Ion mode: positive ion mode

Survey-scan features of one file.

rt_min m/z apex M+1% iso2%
4.91 460.290 1.1e4 60 -
4.91 485.221 1.1e4 28 -
4.91 286.615 1.1e4 - -
4.91 370.168 1.0e4 22 -
4.91 780.549 9.8e3 39 -
4.91 480.277 9.4e3 83 -
4.91 451.285 9.3e3 57 -
4.91 556.253 9.0e3 35 -
4.91 712.927 8.7e3 92 -
4.91 248.155 7.4e3 - -
4.91 513.317 7.3e3 45 24
4.91 470.258 6.4e3 33 -
4.91 760.586 6.2e3 - -
4.91 201.162 5.9e3 - -
4.91 452.247 5.6e3 - -
4.91 239.152 5.4e3 - -
4.91 217.158 4.6e3 - -
4.91 806.560 4.5e3 - -
4.91 808.584 7.5e3 44 44
4.91 248.158 7.3e3 - -
4.91 602.247 5.9e3 49 29
4.91 207.618 5.8e3 24 -
4.92 295.619 9.2e3 35 -
4.92 573.243 4.8e3 39 -
4.95 272.936 6.9e3 - -
4.97 344.218 4.6e3 - -
4.97 583.254 6.0e3 39 -
4.98 288.291 9.3e3 - -
4.98 218.151 5.2e3 - -
4.98 245.077 6.4e3 - -
4.98 385.303 5.7e3 - -
4.99 126.991 5.5e3 - -
5.01 265.150 2.7e4 - -
5.01 235.633 2.0e4 - -
5.01 247.141 5.0e3 - -
5.01 298.043 3.3e4 - -
5.01 362.889 2.7e4 - -
5.01 198.939 1.6e4 - -
5.01 188.919 1.3e4 - -
5.01 101.949 1.2e4 - -
5.01 318.876 9.9e3 - -
5.01 231.907 9.5e3 - -
5.01 280.094 6.3e3 - -
5.01 77.038 5.1e3 - -
5.02 253.642 2.3e4 - -
5.02 256.145 2.1e4 29 -
5.02 339.268 1.6e4 26 -
5.02 469.295 1.4e4 64 -
5.02 618.225 6.1e3 - -
5.02 506.278 6.0e3 26 -
5.02 556.251 6.0e3 43 -
5.02 307.127 5.8e3 - -
5.02 321.256 5.7e3 - -
5.02 526.250 5.0e3 - -
5.02 782.565 4.9e3 46 -
5.02 494.283 4.8e3 41 -
5.02 272.257 7.5e3 - -
5.02 236.133 5.4e3 - -
5.02 248.658 4.7e3 - -
5.03 254.246 5.1e3 - -
5.04 255.942 9.9e3 - -
5.07 112.978 1.7e4 - -
5.07 272.933 7.9e3 - -
5.08 185.114 6.9e3 - -
5.08 443.234 5.0e3 - -
5.08 237.002 4.8e3 - -
5.09 288.287 3.4e4 19 -
5.10 244.264 5.8e3 - -
5.11 535.205 3.0e4 21 102
5.11 536.204 6.3e3 - -
5.11 320.105 6.4e3 - -
5.12 318.106 1.5e4 - -
5.12 218.151 5.9e3 - -
5.13 255.945 1.2e4 - -
5.14 294.238 7.2e3 - -
5.14 272.260 5.6e3 - -
5.14 236.999 5.0e3 - -
5.14 272.257 5.1e3 - -
5.16 214.252 3.7e4 - -
5.17 348.988 7.0e3 - -
5.17 350.985 6.9e3 - -
5.17 475.244 5.1e3 - -
5.17 282.907 4.7e3 - -
5.18 177.954 5.1e3 - -
5.18 758.574 5.0e3 - -
5.18 239.966 8.8e3 19 -
5.19 256.299 7.8e3 - -
5.20 288.287 4.9e3 - -
5.21 230.246 2.5e4 14 -
5.21 232.927 7.5e3 - -
5.21 228.267 5.9e3 - -
5.22 272.933 8.4e3 - -
5.22 236.999 5.2e3 - -
5.22 231.907 7.5e3 - -
5.22 344.278 5.0e3 - -
5.24 158.961 1.1e4 - -
5.28 839.463 8.2e3 - -
5.28 839.662 7.2e3 - -
5.28 238.216 5.7e3 - -
5.28 839.864 5.3e3 - -
5.28 236.999 5.1e3 - -
5.28 839.260 6.0e3 - -
5.32 298.274 1.9e4 20 -
5.32 174.127 3.1e4 13 -
5.32 320.254 1.0e4 22 -
5.33 369.310 4.5e3 - -
5.34 324.235 2.0e4 19 -
5.34 272.936 8.3e3 - -
5.35 168.024 4.6e3 - -
5.38 333.165 4.9e3 32 -
5.39 286.276 6.4e3 19 -
5.40 236.999 5.3e3 - -
5.40 126.994 4.8e3 - -
5.41 437.192 2.1e4 27 5
5.41 415.209 7.4e3 31 -
5.41 453.169 7.2e3 - -
5.41 627.533 5.9e3 - -
5.42 134.117 6.4e3 - -
5.42 115.962 5.6e3 - -
5.42 126.990 5.1e3 - -
5.43 268.264 2.7e4 18 -
5.43 429.368 2.3e4 24 -
5.44 346.198 1.8e4 18 -
5.45 238.112 3.0e4 24 -
5.45 159.076 1.1e4 - -
5.45 459.465 3.4e4 6 -
5.45 325.137 9.8e3 15 -
5.45 307.128 8.3e3 - -
5.45 482.322 8.2e3 28 -
5.45 230.122 6.2e3 - -
5.45 521.217 5.0e3 27 -
5.49 337.233 6.5e3 20 -
5.50 302.305 3.5e4 20 -
5.50 293.208 5.9e3 - -
5.50 468.309 5.8e3 27 -
5.51 457.230 1.2e4 25 -
5.51 362.887 2.2e4 - -
5.51 188.919 1.4e4 - -
5.51 318.879 1.1e4 - -
5.51 316.053 1.1e4 - -
5.51 231.907 9.5e3 - -
5.51 151.034 8.7e3 - -
5.51 212.070 5.4e3 - -
5.52 167.013 1.6e4 - -
5.52 539.208 1.3e4 25 -
5.54 318.300 1.1e4 18 -
5.54 237.002 4.9e3 - -
5.54 147.035 4.6e3 - -
5.55 272.200 2.5e4 - -
5.55 369.348 9.0e3 28 -
5.55 256.168 7.3e3 - -
5.55 459.379 7.1e3 29 -
5.55 272.933 8.2e3 - -
5.58 440.335 7.3e3 31 -
5.58 215.093 5.4e3 - -
5.58 126.991 5.2e3 - -
5.58 627.536 6.0e3 - -
5.59 455.383 9.2e3 26 -
5.60 426.257 8.0e3 22 -
5.60 426.262 6.5e3 27 -
5.60 73.532 5.0e3 - -
5.61 416.391 5.4e3 28 -
5.61 175.132 7.4e3 - -
5.61 236.999 5.2e3 - -
5.62 382.315 1.3e4 23 -
5.62 277.178 4.9e3 - -
5.63 104.106 1.6e4 6 -
5.63 490.288 6.5e3 - -
5.64 303.192 6.6e3 18 -
5.64 245.189 5.6e3 - -
5.64 319.157 7.6e3 - -
5.64 301.148 7.0e3 - -
5.65 282.277 9.9e3 - -
5.65 272.936 7.7e3 - -
5.66 350.255 5.1e3 - -
5.66 279.096 8.7e3 - -
5.66 506.309 5.8e3 31 -
5.67 518.322 1.2e4 30 -
5.68 228.270 2.8e4 - -
5.69 542.322 1.2e4 29 8
5.72 322.270 2.4e4 20 -
5.72 252.269 1.2e4 19 -
5.72 264.268 8.6e3 - -
5.72 627.532 5.6e3 - -
5.74 149.059 1.3e4 - -
5.74 272.933 7.7e3 - -
5.75 255.945 1.1e4 - -
5.75 416.338 3.1e4 24 4
5.75 358.170 5.5e3 - -
5.76 512.333 5.5e3 23 -
5.76 118.065 1.6e4 - -
5.76 393.261 6.2e3 - -
5.77 396.297 2.5e4 24 -
5.77 447.182 6.1e3 22 -
5.77 397.299 5.8e3 - -
5.78 452.277 3.9e4 21 -
5.78 242.285 2.3e4 17 -
5.78 245.615 5.9e3 - -
5.79 337.103 6.9e3 - -
5.80 398.317 1.8e4 25 -
5.80 267.139 1.2e4 - -
5.80 496.329 6.3e3 - -
5.80 420.296 5.3e3 29 -
5.80 494.553 4.5e3 - -
5.81 430.404 1.2e4 29 -
5.81 258.278 9.2e3 20 -
5.81 338.305 6.6e3 - -
5.81 236.999 4.6e3 - -
5.82 304.297 1.8e4 22 -
5.82 255.942 1.0e4 - -
5.82 432.419 1.6e4 29 -
5.82 272.936 7.1e3 - -
5.83 255.193 2.8e4 - -
5.83 482.324 1.0e4 27 -
5.84 277.236 7.7e3 - -
5.84 256.299 5.3e3 23 -
5.85 322.294 5.9e3 18 -
5.85 265.216 5.5e3 - -
5.86 343.245 1.9e4 18 -
5.86 511.158 1.6e4 28 -
5.86 321.262 1.1e4 - -
5.86 527.131 9.6e3 25 -
5.86 265.213 5.7e3 - -
5.86 232.927 6.2e3 - -
5.86 605.549 6.2e3 44 -
5.87 452.278 4.0e4 19 4
5.87 279.229 7.3e3 - -
5.87 447.179 4.7e3 21 -
5.88 415.352 1.1e4 24 -
5.88 232.930 5.4e3 - -
5.88 245.615 5.2e3 - -
5.88 355.206 4.6e3 - -
5.88 337.274 2.5e4 22 -
5.88 473.195 9.4e3 - -
5.88 258.626 7.8e3 - -
5.88 500.273 5.8e3 - -
5.90 267.139 1.1e4 - -
5.90 494.554 6.0e3 - -
5.90 308.616 5.6e3 35 -
5.90 516.304 2.7e4 22 8
5.90 502.293 2.1e4 25 -
5.90 361.273 1.1e4 24 -
5.90 578.276 8.8e3 32 -
5.90 391.244 8.7e3 24 -
5.90 424.330 6.4e3 34 -
5.91 520.575 1.8e4 - -
5.91 321.623 1.1e4 30 -
5.91 240.099 9.4e3 - -
5.91 319.197 9.2e3 19 -
5.91 296.295 6.7e3 - -
5.91 604.289 1.6e4 30 -
5.91 184.073 1.1e4 - -
5.91 271.660 9.7e3 46 -
5.91 621.281 6.7e3 32 -
5.92 313.636 4.6e3 37 -
5.92 291.646 1.9e4 33 -
5.92 566.321 8.8e3 32 -
5.93 442.352 2.0e4 25 -
5.93 291.191 5.5e3 - -
5.93 291.196 4.9e3 - -
5.94 440.277 1.2e4 23 -
5.96 260.638 2.5e4 34 -
5.96 184.002 9.6e3 - -
5.96 566.279 6.0e3 - -
5.97 398.326 2.8e4 22 30
5.98 303.647 2.9e4 32 -
5.99 590.321 3.9e4 28 5
5.99 524.273 1.1e4 - -
5.99 277.597 6.3e3 - -
5.99 300.600 5.5e3 - -
5.99 350.316 5.2e3 27 -
5.99 337.274 4.0e4 19 4
5.99 460.281 3.6e4 23 4
5.99 479.186 1.4e4 - -
5.99 497.198 1.3e4 22 -
5.99 250.634 9.7e3 - -
5.99 478.688 9.3e3 - -
5.99 540.237 7.3e3 - -
5.99 306.277 5.3e3 - -
5.99 509.266 5.0e3 45 -
5.99 496.214 4.9e3 - -
5.99 497.767 4.7e3 - -
6.00 455.186 2.3e4 20 -
6.00 314.305 1.9e4 19 -
6.00 457.401 1.2e4 27 -
6.00 361.272 1.0e4 28 -
6.00 457.227 8.9e3 32 -
6.01 518.293 4.0e4 52 -
6.01 530.290 1.6e4 52 -
6.01 298.043 2.9e4 - -
6.01 198.940 1.5e4 - -
6.01 188.917 7.8e3 - -
6.01 317.606 5.0e3 - -
6.02 603.292 2.3e4 - -
6.02 643.277 1.5e4 - -
6.02 330.619 8.8e3 31 -
6.02 507.242 8.4e3 - -
6.02 563.311 5.8e3 53 -
6.02 510.299 5.1e3 84 -
6.02 551.312 3.5e4 52 -
6.02 544.576 2.7e4 - -
6.02 627.296 2.3e4 - -
6.02 628.294 1.9e4 24 -
6.02 322.130 1.5e4 34 -
6.02 184.074 1.4e4 - -
6.02 550.300 1.2e4 55 -
6.02 582.294 1.2e4 20 -
6.02 531.324 1.2e4 90 -
6.02 659.249 1.2e4 25 -
6.02 279.948 1.1e4 - -
6.02 319.196 1.1e4 19 -
6.02 589.791 1.1e4 18 -
6.02 240.099 1.0e4 - -
6.02 372.529 1.0e4 59 -
6.02 459.355 9.6e3 - -
6.02 283.657 9.4e3 50 -
6.02 798.975 9.0e3 92 -
6.02 581.802 8.0e3 26 -
6.02 542.744 7.9e3 - -
6.02 522.144 7.8e3 - -
6.02 333.624 6.0e3 48 -
6.02 645.279 5.5e3 27 -
6.02 287.632 4.9e3 - -
6.02 801.973 4.9e3 109 -
6.02 532.321 4.7e3 - -
6.02 543.827 4.7e3 - -
6.02 506.738 4.7e3 - -
6.02 552.324 4.5e3 - -
6.02 810.979 4.5e3 88 -
6.03 621.285 3.4e4 22 4
6.03 330.124 2.0e4 - -
6.03 313.635 1.6e4 47 -
6.03 588.314 1.3e4 37 -
6.03 626.272 6.0e3 - -
6.03 308.622 5.6e3 - -
6.03 610.309 5.3e3 35 -
6.04 279.092 1.2e4 - -
6.04 364.321 6.8e3 - -
6.04 199.186 5.2e3 - -
6.04 472.341 1.6e4 30 -
6.05 436.281 1.2e4 - -
6.06 61.008 7.3e3 - -
6.08 330.336 7.8e3 22 -
6.08 272.936 5.8e3 - -
6.09 184.003 1.0e4 - -
6.09 386.330 5.8e3 33 -
6.10 616.346 2.3e4 28 6
6.10 327.650 8.2e3 30 -
6.10 156.041 7.0e3 19 -
6.10 239.966 7.0e3 - -
6.10 258.626 8.5e3 - -
6.11 466.292 9.6e3 24 -
6.11 424.553 6.6e3 - -
6.11 627.533 4.9e3 - -
6.12 235.169 2.3e4 18 -
6.12 81.521 2.1e4 - -
6.12 141.000 1.1e4 - -
6.12 341.305 5.3e3 - -
6.12 398.318 7.0e3 - -
6.13 376.332 2.4e4 24 -
6.13 528.308 1.1e4 - -
6.13 491.243 7.4e3 - -
6.13 508.339 3.0e4 24 -
6.13 156.041 7.1e3 - -
6.13 273.646 6.6e3 - -
6.14 492.241 3.6e4 17 -
6.14 449.198 3.0e4 17 -
6.14 454.509 1.3e4 - -
6.14 530.321 7.9e3 - -
6.14 538.244 6.8e3 34 -
6.14 490.223 6.7e3 - -
6.14 473.268 6.5e3 45 -
6.14 288.600 5.8e3 - -
6.14 282.281 4.7e3 - -
6.15 570.354 2.5e4 27 -
6.15 367.284 7.8e3 24 -
6.15 341.313 6.4e3 - -
6.15 349.273 5.6e3 24 -
6.15 259.147 5.0e3 - -
6.15 546.355 1.3e4 24 -
6.15 592.337 7.1e3 34 -
6.15 304.654 6.3e3 44 -
6.15 506.291 4.8e3 51 -
6.16 340.321 2.2e4 - -
6.16 513.261 5.6e3 - -
6.16 494.294 3.5e4 49 -
6.16 494.790 1.7e4 30 -
6.16 269.647 8.3e3 - -
6.16 341.319 6.7e3 - -
6.16 304.659 5.7e3 48 -
6.16 987.573 5.5e3 - -
6.16 486.297 4.8e3 65 -
6.16 317.181 4.6e3 - -
6.17 280.174 2.0e4 39 -
6.17 497.970 1.7e4 - -
6.17 295.193 1.5e4 17 -
6.17 259.661 1.4e4 - -
6.17 991.669 1.1e4 51 -
6.17 502.345 1.0e4 35 -
6.17 406.760 9.1e3 56 -
